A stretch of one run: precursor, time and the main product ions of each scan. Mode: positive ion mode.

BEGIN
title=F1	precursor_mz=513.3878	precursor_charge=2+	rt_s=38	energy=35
"m/z (Th)","INTENSITY [%]"
"107.5012","6"
"110.3165","6"
"117.0909","12"
"124.5308","7"
"130.8235","7"
"133.0860","100"
"134.0896","15"
"139.6253","9"
"147.3228","8"
"147.3428","16"
"147.3525","25"
"147.3624","27"
"147.3719","10"
"147.3821","12"
"147.4186","8"
"173.0547","9"
"173.4548","36"
"173.4643","37"
"177.1123","56"
"181.5265","8"
"199.1261","14"
"199.9928","10"
"221.1388","23"
"222.1421","12"
"243.6537","14"
"266.1407","9"
"283.1765","16"
"318.7924","12"
"329.2077","13"
"384.7388","17"
"408.7880","14"
"438.5345","13"
"504.2032","11"
"537.4540","11"
"555.6951","12"
"1007.2768","11"
END

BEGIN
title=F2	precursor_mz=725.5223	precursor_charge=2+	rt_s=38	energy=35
"m/z (Th)","INTENSITY [%]"
"131.0705","7"
"133.0860","100"
"161.1176","6"
"173.4544","33"
"173.4641","42"
"177.1124","41"
"207.6390","6"
"221.1388","31"
"243.1526","7"
"273.5771","5"
"276.3255","6"
"283.1753","10"
"341.3428","15"
"349.6801","6"
"353.2177","15"
"374.2011","5"
"385.3693","6"
"450.9037","6"
"590.8636","7"
"711.1439","7"
"717.5081","9"
"725.5237","12"
"916.5776","7"
"917.5735","6"
"960.5972","6"
"1004.6263","10"
"1168.8514","9"
END

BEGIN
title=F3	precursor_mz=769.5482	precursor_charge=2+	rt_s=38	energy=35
"m/z (Th)","INTENSITY [%]"
"131.0703","9"
"133.0860","100"
"134.0899","5"
"173.4539","23"
"173.4635","44"
"175.0968","10"
"177.1124","52"
"178.1152","5"
"199.1257","9"
"221.1387","27"
"229.6520","9"
"265.1651","9"
"270.8907","5"
"283.1758","10"
"327.2018","5"
"330.7256","5"
"341.3416","13"
"366.4883","5"
"385.3693","14"
"386.3748","6"
"397.2444","8"
"469.1538","6"
"726.4178","6"
"759.9979","6"
"761.0342","14"
"761.5355","11"
"769.5467","23"
"987.5974","7"
"1048.6482","6"
"1080.7968","6"
"1092.6733","8"
"1093.6769","7"
"1212.8738","9"
"1213.8771","7"
"1256.8984","9"
"1257.8984","9"
END

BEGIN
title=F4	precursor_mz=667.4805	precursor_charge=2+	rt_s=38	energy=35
"m/z (Th)","INTENSITY [%]"
"122.4966","4"
"128.1181","4"
"128.9362","4"
"131.0708","5"
"131.7643","4"
"133.0860","100"
"134.0893","6"
"136.0025","4"
"149.2347","4"
"153.2217","4"
"171.6624","4"
"173.4534","16"
"173.4628","43"
"175.0960","4"
"177.1123","42"
"178.7210","5"
"199.1252","15"
"215.5350","5"
"219.8510","5"
"221.1385","29"
"229.6521","5"
"243.1513","9"
"243.2765","5"
"265.1651","7"
"302.5458","6"
"309.1911","11"
"313.3106","15"
"351.6828","7"
"357.3367","11"
"376.5091","6"
"667.4813","11"
"727.2542","6"
"788.8577","6"
"872.5424","11"
"1096.7975","7"
"1140.8197","9"
END

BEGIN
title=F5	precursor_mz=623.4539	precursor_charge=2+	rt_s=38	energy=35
"m/z (Th)","INTENSITY [%]"
"117.0910","13"
"133.0860","100"
"147.3282","6"
"147.3377","6"
"147.3479","9"
"147.3577","17"
"147.3672","9"
"147.3765","7"
"173.4534","7"
"173.4625","31"
"177.1124","44"
"178.1163","6"
"199.1256","18"
"210.1157","7"
"221.1389","38"
"265.1646","8"
"283.1765","9"
"309.1913","11"
"312.3373","6"
"313.3102","20"
"357.3372","8"
"364.4661","6"
"494.8060","6"
"503.3174","7"
"614.9349","8"
"679.4147","8"
"696.4406","11"
"740.4659","8"
"767.4644","6"
"784.4848","9"
"828.5146","8"
"964.7211","12"
"985.3099","9"
"1009.7452","7"
"1052.7678","9"
"1238.0962","7"
END

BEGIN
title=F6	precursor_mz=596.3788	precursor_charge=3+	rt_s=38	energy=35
"m/z (Th)","INTENSITY [%]"
"152.7494","7"
"153.8284","7"
"167.4642","7"
"173.4610","100"
"177.1123","32"
"221.1385","23"
"230.9890","8"
"256.1754","8"
"306.9692","10"
"327.2014","12"
"341.3423","14"
"371.3293","10"
"428.2115","9"
"579.4837","49"
"656.8211","12"
"789.4492","14"
"1146.7797","11"
"1378.6052","9"
END

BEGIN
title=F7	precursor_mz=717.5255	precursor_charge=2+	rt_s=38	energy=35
"m/z (Th)","INTENSITY [%]"
"129.9045","6"
"133.0858","27"
"144.6456","7"
"146.7235","7"
"153.0450","6"
"163.0915","7"
"163.8493","7"
"171.6562","6"
"173.4582","100"
"176.0201","7"
"176.1176","7"
"177.1124","20"
"231.1541","8"
"477.7387","8"
"496.1900","8"
"564.5682","9"
"717.5203","11"
"836.8028","8"
"1388.9711","21"
"1389.9845","29"
END

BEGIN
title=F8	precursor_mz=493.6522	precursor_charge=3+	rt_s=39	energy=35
"m/z (Th)","INTENSITY [%]"
"133.0860","100"
"147.3314","13"
"147.3417","23"
"147.3519","30"
"147.3615","45"
"147.3709","20"
"147.3810","18"
"157.2165","15"
"173.4569","98"
"173.4660","20"
"177.1123","76"
"180.3622","15"
"199.1253","16"
"211.1702","14"
"221.1390","49"
"225.3556","14"
"244.9939","15"
"315.9711","14"
"342.8090","15"
"418.7692","16"
"428.7276","16"
"459.0519","16"
"736.9826","18"
"796.6229","18"
"1000.5311","16"
"1060.6721","15"
"1293.6882","18"
END

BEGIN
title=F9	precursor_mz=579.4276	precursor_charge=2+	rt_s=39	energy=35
"m/z (Th)","INTENSITY [%]"
"117.0910","14"
"131.0703","9"
"133.0860","100"
"161.1173","6"
"173.4543","20"
"173.4639","33"
"175.0965","8"
"177.1124","57"
"199.1257","21"
"221.1388","32"
"239.1488","8"
"283.1751","11"
"309.1918","10"
"313.3112","18"
"353.2186","14"
"357.3364","12"
"397.2439","9"
"450.2755","14"
"458.7878","9"
"503.3076","7"
"591.3636","10"
"635.3866","6"
"652.4135","6"
"679.4137","12"
"680.4163","7"
"696.4406","6"
"723.4402","12"
"740.4682","11"
"741.4645","9"
"767.4634","8"
"784.4909","8"
"828.5185","9"
"876.6624","10"
"920.6850","11"
"921.6949","8"
"1008.7441","7"
END

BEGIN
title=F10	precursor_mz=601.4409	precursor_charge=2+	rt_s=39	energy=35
"m/z (Th)","INTENSITY [%]"
"117.0909","12"
"131.0707","7"
"133.0860","100"
"134.0894","13"
"165.6824","4"
"173.4604","44"
"177.1123","46"
"177.6141","4"
"199.1257","10"
"199.6274","7"
"207.2669","4"
"207.6389","4"
"221.1385","19"
"221.6402","6"
"222.1421","4"
"239.1481","6"
"265.1661","5"
"266.5115","5"
"283.1758","7"
"287.5508","4"
"313.3099","12"
"327.2031","6"
"343.3350","4"
"358.3405","5"
"397.2413","5"
"416.2590","9"
"417.2610","6"
"455.6192","5"
"593.4271","6"
"723.4362","4"
"768.4676","6"
"785.4953","7"
"873.5452","7"
"921.6958","6"
"965.7132","10"
"1163.2308","5"
END

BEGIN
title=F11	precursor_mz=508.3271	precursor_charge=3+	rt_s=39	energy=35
"m/z (Th)","INTENSITY [%]"
"131.2287","9"
"133.0860","100"
"134.5213","8"
"137.4339","8"
"143.8893","8"
"144.0242","8"
"147.2564","9"
"147.9733","10"
"159.8087","9"
"164.3026","9"
"168.1244","9"
"173.4546","41"
"173.4642","48"
"177.1122","49"
"186.4142","11"
"199.1249","20"
"215.1495","10"
"221.1388","26"
"222.1538","11"
"283.1759","17"
"359.3726","13"
"398.9998","10"
"429.2231","11"
"491.4312","66"
"969.6620","13"
"1198.9786","12"
"1273.9973","12"
END

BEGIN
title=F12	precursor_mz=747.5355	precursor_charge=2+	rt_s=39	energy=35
"m/z (Th)","INTENSITY [%]"
"131.0705","8"
"133.0860","100"
"134.0894","6"
"173.4538","14"
"173.4630","41"
"175.0965","5"
"177.1122","53"
"178.1157","7"
"199.1256","12"
"219.1232","6"
"221.1386","34"
"243.1519","9"
"251.6651","5"
"265.1642","5"
"283.1755","8"
"309.1917","10"
"327.2007","5"
"341.3421","20"
"342.3460","7"
"385.3688","12"
"386.3752","5"
"397.2454","6"
"730.5425","9"
"739.0200","5"
"739.5236","13"
"747.5419","25"
"872.5375","7"
"916.5673","6"
"960.5903","12"
"1004.6216","6"
"1048.6462","9"
"1080.8002","6"
"1169.8539","6"
"1212.8793","12"
"1300.9384","5"
"1301.9346","8"
END

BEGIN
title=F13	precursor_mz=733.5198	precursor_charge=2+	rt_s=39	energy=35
"m/z (Th)","INTENSITY [%]"
"131.0706","8"
"133.0860","100"
"134.0892","7"
"146.0937","5"
"155.0993","6"
"161.1172","7"
"173.4599","55"
"175.0967","7"
"177.1123","46"
"178.1154","5"
"199.1256","16"
"221.1386","25"
"229.6513","6"
"243.1517","9"
"283.1751","7"
"309.1907","6"
"313.3105","13"
"353.2183","8"
"357.3372","7"
"397.2448","7"
"441.2670","7"
"548.3346","7"
"725.0035","10"
"725.5067","7"
"872.5411","5"
"916.5680","8"
"1004.6205","7"
"1048.6511","8"
"1053.7776","6"
"1097.8033","6"
"1140.8199","8"
"1184.8386","6"
"1185.8511","5"
"1228.8724","7"
"1229.8772","8"
"1272.8978","8"
END

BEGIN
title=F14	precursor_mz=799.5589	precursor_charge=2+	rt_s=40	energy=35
"m/z (Th)","INTENSITY [%]"
"133.0860","100"
"134.0893","9"
"173.4582","77"
"177.1125","46"
"199.1258","16"
"206.8029","5"
"209.7476","5"
"221.1387","41"
"243.1525","10"
"254.1467","6"
"259.2503","5"
"265.1645","8"
"269.2831","6"
"274.9919","6"
"283.1755","8"
"313.3092","12"
"341.7778","9"
"353.2165","11"
"357.3378","12"
"365.3947","7"
"371.2292","8"
"378.4305","6"
"499.5649","6"
"639.4991","7"
"791.0442","10"
"799.5574","23"
"961.4627","7"
"1001.4111","7"
"1004.6194","8"
"1181.7285","8"
"1206.7317","7"
"1228.8677","9"
"1255.8582","7"
"1272.9092","8"
"1316.9169","7"
"1443.3632","7"
END

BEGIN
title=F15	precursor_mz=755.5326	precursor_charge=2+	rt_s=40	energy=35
"m/z (Th)","INTENSITY [%]"
"130.6398","4"
"131.0703","10"
"133.0860","100"
"134.0897","7"
"138.2581","4"
"152.0317","4"
"156.8506","4"
"161.1173","7"
"173.4592","66"
"175.0968","8"
"177.1124","40"
"178.1154","12"
"199.1252","9"
"220.7284","5"
"221.1388","24"
"225.4510","5"
"229.6519","9"
"252.0154","5"
"265.1646","6"
"283.1752","8"
"304.5392","5"
"309.1912","6"
"313.3093","6"
"314.3147","7"
"327.2026","7"
"329.1071","7"
"330.9685","5"
"357.3347","6"
"387.6530","5"
"717.4438","7"
"1004.6213","8"
"1025.8425","8"
"1141.8168","7"
"1142.8207","7"
"1230.8704","8"
"1476.6056","7"
END

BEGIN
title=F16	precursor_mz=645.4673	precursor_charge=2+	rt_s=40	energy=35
"m/z (Th)","INTENSITY [%]"
"117.0909","14"
"131.0704","11"
"133.0860","100"
"134.0894","14"
"147.3418","8"
"147.3515","15"
"147.3624","14"
"147.3719","10"
"173.4618","33"
"175.0965","7"
"177.1042","7"
"177.1123","54"
"178.1161","9"
"199.1258","11"
"199.6271","6"
"221.1388","29"
"221.6408","6"
"265.1646","8"
"283.1745","10"
"306.8525","10"
"312.8250","6"
"313.3111","13"
"314.3132","6"
"357.3381","7"
"397.2448","9"
"442.7678","7"
"636.3896","6"
"637.4534","10"
"637.9559","8"
"768.4683","8"
"803.9612","6"
"830.5294","7"
"873.5525","9"
"965.7202","6"
"1009.7466","14"
"1053.7646","11"
END

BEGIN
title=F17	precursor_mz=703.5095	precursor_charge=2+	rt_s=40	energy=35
"m/z (Th)","INTENSITY [%]"
"131.0703","8"
"133.0860","100"
"134.0892","5"
"173.4606","72"
"175.0970","7"
"177.1124","45"
"199.1255","14"
"221.1387","26"
"229.6523","5"
"243.6539","6"
"265.1648","7"
"283.1771","5"
"297.3171","4"
"327.2012","5"
"341.3419","10"
"353.2175","7"
"385.3688","8"
"397.2455","4"
"417.2613","4"
"441.2687","4"
"553.7828","4"
"686.5182","10"
"694.9918","9"
"695.4990","6"
"828.5215","4"
"899.5391","5"
"916.5675","5"
"917.5714","4"
"957.4419","4"
"992.7490","6"
"1004.6156","7"
"1048.6444","7"
"1081.7965","6"
"1124.8282","5"
"1125.8260","6"
"1168.8500","5"
END

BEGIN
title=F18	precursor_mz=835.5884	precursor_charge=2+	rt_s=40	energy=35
"m/z (Th)","INTENSITY [%]"
"142.0689","13"
"142.3220","11"
"161.1176","21"
"161.2428","12"
"163.4294","11"
"173.4555","78"
"173.4651","43"
"177.1122","100"
"178.1157","18"
"199.1259","14"
"221.1387","53"
"221.6794","14"
"226.7986","14"
"229.1267","12"
"232.3594","13"
"283.1759","26"
"287.2628","13"
"305.1593","15"
"309.1914","16"
"310.1958","17"
"327.2020","15"
"329.7618","13"
"341.3426","33"
"353.2188","23"
"385.3695","28"
"386.3712","20"
"459.7703","15"
"484.0281","14"
"819.5946","17"
"827.5737","26"
"1284.9218","19"
END

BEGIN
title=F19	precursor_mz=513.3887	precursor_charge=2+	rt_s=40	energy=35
"m/z (Th)","INTENSITY [%]"
"117.0911","12"
"131.0702","6"
"133.0860","100"
"134.0895","9"
"173.4613","38"
"175.0965","5"
"177.1124","38"
"178.1162","5"
"199.1256","16"
"221.1386","29"
"239.1487","8"
"283.1758","10"
"313.3115","9"
"318.7930","6"
"326.7687","5"
"327.2018","23"
"328.2056","29"
"336.8033","12"
"381.8015","14"
"384.2369","20"
"384.7387","12"
"408.7878","10"
"415.2580","5"
"426.7997","25"
"471.7969","9"
"489.8067","15"
"496.3947","17"
"503.3064","9"
"504.8752","6"
"547.3337","18"
"591.3607","11"
"608.3886","8"
"635.3848","7"
"655.2375","5"
"679.4153","8"
"876.6693","6"
END

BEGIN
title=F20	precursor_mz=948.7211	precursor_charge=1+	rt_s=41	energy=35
"m/z (Th)","INTENSITY [%]"
"125.1651","24"
"133.0860","100"
"139.1853","29"
"144.0714","28"
"177.1118","36"
"336.7274","39"
"427.9583","37"
"453.8317","40"
"593.2345","34"
"733.2387","40"
"802.2551","37"
END

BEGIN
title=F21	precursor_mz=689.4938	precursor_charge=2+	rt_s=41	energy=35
"m/z (Th)","INTENSITY [%]"
"129.4171","8"
"133.0861","100"
"134.0895","12"
"138.2495","6"
"138.2563","8"
"159.4320","9"
"173.4554","51"
"173.4648","31"
"176.6987","8"
"177.1123","54"
"178.1155","9"
"191.5658","8"
"221.1388","14"
"221.6402","11"
"243.1520","11"
"283.1756","9"
"313.3115","21"
"353.2176","13"
"382.2951","10"
"606.9026","9"
"876.2625","10"
"984.4316","11"
"1037.7225","10"
END

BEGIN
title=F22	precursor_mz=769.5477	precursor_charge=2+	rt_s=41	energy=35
"m/z (Th)","INTENSITY [%]"
"131.0703","6"
"133.0860","100"
"134.0894","5"
"147.2681","4"
"169.6829","5"
"170.1915","4"
"173.4538","18"
"173.4632","44"
"175.0965","12"
"177.1124","50"
"194.8424","5"
"199.1256","15"
"199.6280","6"
"221.1387","27"
"224.2400","5"
"226.9908","5"
"239.1491","6"
"243.1518","10"
"244.9610","5"
"265.1660","11"
"309.1905","8"
"341.0211","5"
"341.3423","15"
"353.2169","6"
"385.3701","11"
"386.3738","6"
"397.2458","6"
"476.1553","6"
"647.2567","6"
"761.0330","10"
"761.5355","8"
"769.5465","19"
"1119.6820","7"
"1168.8478","11"
"1212.8737","9"
"1257.9044","7"
END

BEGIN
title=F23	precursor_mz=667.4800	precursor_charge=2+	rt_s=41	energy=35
"m/z (Th)","INTENSITY [%]"
"133.0860","100"
"149.4934","6"
"154.6075","5"
"164.8770","5"
"167.8347","5"
"173.4554","39"
"173.4648","29"
"175.0968","6"
"177.1123","53"
"190.7108","5"
"199.1253","18"
"203.6823","5"
"207.6390","7"
"219.1227","8"
"221.1388","26"
"230.1522","5"
"243.1523","6"
"246.3837","6"
"251.6655","5"
"309.1918","8"
"313.3107","21"
"319.7654","6"
"353.2177","6"
"357.3390","7"
"590.6064","6"
"640.1865","7"
"658.9707","7"
"828.5173","14"
"886.9363","6"
"915.0076","7"
"960.5938","8"
"964.7148","8"
"1005.6256","7"
"1052.7631","8"
"1053.7712","7"
"1084.5460","6"
END

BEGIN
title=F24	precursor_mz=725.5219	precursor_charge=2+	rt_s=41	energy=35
"m/z (Th)","INTENSITY [%]"
"131.4150","6"
"133.0859","100"
"134.0892","12"
"147.0074","8"
"160.9445","9"
"171.8124","9"
"173.4599","91"
"175.0958","11"
"177.1047","9"
"177.1123","52"
"221.1385","19"
"264.0302","9"
"265.1647","18"
"337.4492","10"
"341.3422","15"
"355.2605","12"
"381.1191","9"
"385.3648","9"
"397.0252","9"
"620.2399","12"
"644.9977","10"
"717.5108","16"
"718.0110","13"
"845.9220","10"
"967.9922","11"
"1046.9342","12"
"1124.8190","11"
"1125.8262","16"
"1169.8550","17"
"1191.5706","12"
END

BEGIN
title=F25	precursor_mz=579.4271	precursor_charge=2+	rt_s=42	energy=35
"m/z (Th)","INTENSITY [%]"
"113.9676","6"
"117.0913","7"
"133.0860","100"
"146.5628","7"
"157.8907","8"
"161.5661","7"
"173.4566","80"
"173.4657","20"
"177.1122","35"
"181.0237","7"
"220.6626","8"
"221.1387","28"
"222.8569","8"
"291.8409","9"
"313.3102","20"
"349.4387","10"
"466.5070","11"
"581.0010","10"
"635.3875","13"
"696.4412","11"
"920.6871","12"
"1112.2891","10"
END

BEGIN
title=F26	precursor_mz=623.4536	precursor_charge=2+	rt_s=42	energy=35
"m/z (Th)","INTENSITY [%]"
"114.6390","6"
"116.5331","6"
"117.0910","9"
"121.6860","7"
"124.0213","6"
"124.4185","6"
"133.0860","56"
"134.0895","8"
"173.4611","100"
"177.1125","20"
"217.4041","10"
"221.1391","19"
"282.9702","8"
"312.9254","11"
"574.3856","10"
END

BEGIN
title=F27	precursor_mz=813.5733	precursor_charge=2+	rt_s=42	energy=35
"m/z (Th)","INTENSITY [%]"
"146.6967","10"
"151.4447","10"
"162.3748","10"
"169.7216","12"
"173.4575","100"
"177.1121","37"
"208.9512","13"
"240.1558","12"
"256.1375","12"
"341.3436","16"
"342.3229","13"
"389.8254","13"
"806.0630","20"
"815.0760","23"
"1346.9486","21"
END

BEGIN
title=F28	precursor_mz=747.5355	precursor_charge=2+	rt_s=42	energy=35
"m/z (Th)","INTENSITY [%]"
"131.0704","8"
"133.0860","100"
"173.4555","20"
"173.4651","11"
"175.0967","8"
"177.1124","50"
"199.1258","11"
"221.1386","27"
"243.1521","9"
"251.6655","7"
"265.1652","7"
"283.1754","11"
"309.1915","10"
"341.3424","19"
"353.2184","8"
"385.3691","12"
"386.3727","5"
"397.2451","10"
"730.5416","8"
"739.0217","8"
"739.5198","11"
"828.5181","8"
"855.5203","5"
"872.5406","7"
"916.5657","6"
"917.5706","6"
"960.5973","9"
"1004.6187","6"
"1048.6483","8"
"1168.8535","7"
"1169.8494","6"
"1212.8718","9"
"1213.8839","7"
"1256.9077","7"
"1257.9049","10"
"1476.7042","5"
END

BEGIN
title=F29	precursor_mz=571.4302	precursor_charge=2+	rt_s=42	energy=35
"m/z (Th)","INTENSITY [%]"
"117.0910","13"
"124.0809","5"
"133.0860","100"
"133.5152","5"
"134.0891","6"
"173.4562","32"
"173.4653","12"
"175.0970","5"
"177.1123","46"
"193.1585","5"
"199.1261","10"
"221.1386","18"
"239.1500","8"
"243.1519","12"
"244.5088","5"
"265.1655","7"
"283.1754","8"
"309.1916","7"
"327.2017","6"
"353.2162","6"
"371.2292","12"
"372.2324","8"
"385.3679","5"
"428.2637","5"
"428.7639","9"
"434.5336","5"
"547.3305","6"
"554.4361","18"
"594.4641","5"
"635.3851","8"
"723.4392","8"
"740.4687","7"
"784.4894","5"
"822.8288","6"
"861.6691","7"
"1041.6279","5"
END

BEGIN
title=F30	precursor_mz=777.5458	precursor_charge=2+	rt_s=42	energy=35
"m/z (Th)","INTENSITY [%]"
"131.0703","11"
"133.0860","100"
"134.0894","10"
"173.4540","28"
"173.4635","48"
"177.1123","49"
"178.1154","8"
"191.3365","6"
"199.1250","8"
"221.1385","22"
"265.1652","9"
"267.1813","7"
"272.9859","6"
"286.3203","8"
"289.3023","6"
"289.7407","8"
"313.3108","15"
"351.2314","7"
"357.3391","7"
"429.3752","8"
"448.7872","7"
"465.4521","7"
"479.0991","8"
"618.3818","8"
"665.1119","8"
"721.1093","9"
"769.5331","11"
"779.0491","8"
"1013.6339","7"
"1120.1603","8"
"1201.4583","7"
"1225.5637","8"
"1268.6284","9"
"1273.8984","9"
END

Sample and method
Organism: Homo sapiens
Instrument: Obitrap ID-X Tribrid
Decomposition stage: Fresh
Clinical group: deceased body donor
Material: tibial bone
Time: 2-10 days (fresh, pre-placement)
Method: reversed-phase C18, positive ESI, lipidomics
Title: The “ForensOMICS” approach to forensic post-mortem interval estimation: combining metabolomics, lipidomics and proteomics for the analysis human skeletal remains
